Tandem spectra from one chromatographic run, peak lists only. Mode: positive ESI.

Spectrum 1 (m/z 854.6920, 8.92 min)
1) 184.072, 999
2) 577.518, 178
3) 185.074, 157
4) 461.354, 145
5) 382.439, 139
6) 643.292, 117
7) 69.923, 108
8) 510.587, 108
9) 205.081, 107
10) 217.797, 107
11) 852.700, 102
12) 310.304, 100
13) 121.077, 99
14) 232.104, 99
15) 185.040, 96
16) 231.116, 96
17) 429.281, 96
18) 854.684, 90

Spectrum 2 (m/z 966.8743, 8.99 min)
1) 494.564, 999
2) 495.568, 443
3) 495.303, 249
4) 496.294, 146
5) 496.569, 139
6) 474.320, 135
7) 643.293, 121
8) 494.652, 119
9) 347.257, 91
10) 187.077, 87
11) 347.294, 85
12) 497.560, 85
13) 418.252, 79
14) 836.249, 78
15) 429.234, 76
16) 644.304, 75
17) 473.314, 70
18) 408.773, 67

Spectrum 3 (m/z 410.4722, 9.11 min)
1) 410.467, 999
2) 132.099, 364
3) 184.072, 209
4) 265.283, 164
5) 264.266, 130
6) 185.076, 127
7) 408.364, 121
8) 135.121, 108
9) 242.278, 106
10) 211.097, 104
11) 270.316, 104
12) 95.083, 101
13) 120.082, 101
14) 100.075, 97
15) 146.060, 96
16) 327.210, 94
17) 124.034, 91
18) 174.144, 87

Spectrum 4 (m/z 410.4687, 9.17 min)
1) 410.474, 999
2) 109.101, 243
3) 186.221, 205
4) 151.143, 156
5) 184.066, 156
6) 112.115, 149
7) 130.118, 147
8) 124.999, 140
9) 264.330, 140
10) 237.221, 137
11) 132.101, 132
12) 264.274, 125
13) 298.229, 125
14) 326.337, 125
15) 359.847, 120
16) 156.175, 118
17) 185.078, 118
18) 286.305, 118

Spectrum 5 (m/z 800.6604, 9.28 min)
1) 184.073, 999
2) 264.269, 164
3) 185.076, 123
4) 620.603, 102
5) 602.583, 95
6) 219.173, 76
7) 604.592, 69
8) 603.596, 65
9) 782.635, 47
10) 782.680, 46
11) 124.999, 41
12) 220.179, 41
13) 265.268, 39
14) 186.081, 36
15) 183.789, 34

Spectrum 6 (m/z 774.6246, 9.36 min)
1) 184.073, 999
2) 494.568, 109
3) 185.075, 108
4) 772.628, 67
5) 184.123, 59
6) 774.626, 53
7) 237.268, 51
8) 480.503, 50
9) 334.300, 49
10) 183.121, 48
11) 441.299, 47
12) 165.131, 46
13) 174.006, 45
14) 187.084, 45
15) 99.066, 43
16) 385.280, 43
17) 614.624, 43
18) 771.519, 42

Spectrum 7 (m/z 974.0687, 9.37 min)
1) 494.564, 999
2) 495.562, 547
3) 441.297, 289
4) 496.583, 185
5) 496.538, 169
6) 184.070, 146
7) 494.682, 144
8) 481.528, 125
9) 630.617, 114
10) 274.081, 105
11) 506.394, 103
12) 410.436, 102
13) 837.694, 98
14) 321.248, 96
15) 631.601, 94
16) 308.917, 93
17) 185.082, 89
18) 429.507, 89

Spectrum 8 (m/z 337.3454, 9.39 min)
1) 325.778, 999
2) 130.118, 860
3) 297.169, 809
4) 298.311, 746
5) 270.869, 734
6) 125.099, 721
7) 215.078, 708
8) 120.077, 696
9) 189.166, 696
10) 279.136, 670
11) 269.027, 632
12) 214.114, 569
13) 270.319, 569
14) 137.149, 557
15) 224.088, 557
16) 97.068, 519
17) 192.180, 493
18) 269.725, 480

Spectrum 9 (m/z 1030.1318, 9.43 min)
1) 494.562, 999
2) 495.563, 612
3) 496.549, 246
4) 496.576, 207
5) 727.578, 197
6) 725.563, 183
7) 479.457, 161
8) 379.238, 149
9) 291.213, 139
10) 521.511, 139
11) 537.626, 139
12) 496.372, 132
13) 245.055, 129
14) 413.343, 124
15) 203.090, 122
16) 662.570, 122
17) 823.674, 122
18) 543.570, 119

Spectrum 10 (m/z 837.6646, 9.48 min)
1) 184.071, 999
2) 185.074, 145
3) 283.013, 116
4) 725.548, 106
5) 578.511, 104
6) 510.559, 102
7) 166.102, 85
8) 407.330, 85
9) 495.550, 82
10) 455.306, 80
11) 98.986, 79
12) 301.145, 76
13) 419.385, 76
14) 495.581, 76
15) 303.208, 75
16) 538.588, 75
17) 494.571, 74
18) 160.982, 73

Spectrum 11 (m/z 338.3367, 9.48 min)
1) 338.338, 999
2) 142.125, 183
3) 213.113, 149
4) 104.947, 142
5) 121.103, 125
6) 266.281, 125
7) 154.126, 120
8) 305.226, 116
9) 320.331, 116
10) 213.171, 113
11) 323.140, 113
12) 296.147, 106
13) 281.300, 101
14) 170.166, 99
15) 172.096, 96
16) 237.003, 96
17) 217.090, 91
18) 310.149, 87

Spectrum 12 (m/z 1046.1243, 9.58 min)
1) 510.557, 999
2) 511.563, 447
3) 455.322, 102
4) 279.226, 90
5) 415.347, 85
6) 515.384, 84
7) 577.527, 82
8) 511.335, 78
9) 739.525, 78
10) 190.113, 77
11) 508.563, 75
12) 512.542, 75
13) 411.479, 74
14) 513.558, 72
15) 538.574, 71
16) 267.296, 68
17) 515.217, 68
18) 550.600, 68

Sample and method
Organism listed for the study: Pseudomonas aeruginosa group
Mass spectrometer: maXis
This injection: material: sputum culture in artificial CF medium; setting: pH 5.5
Project: WinCF pH Experiments
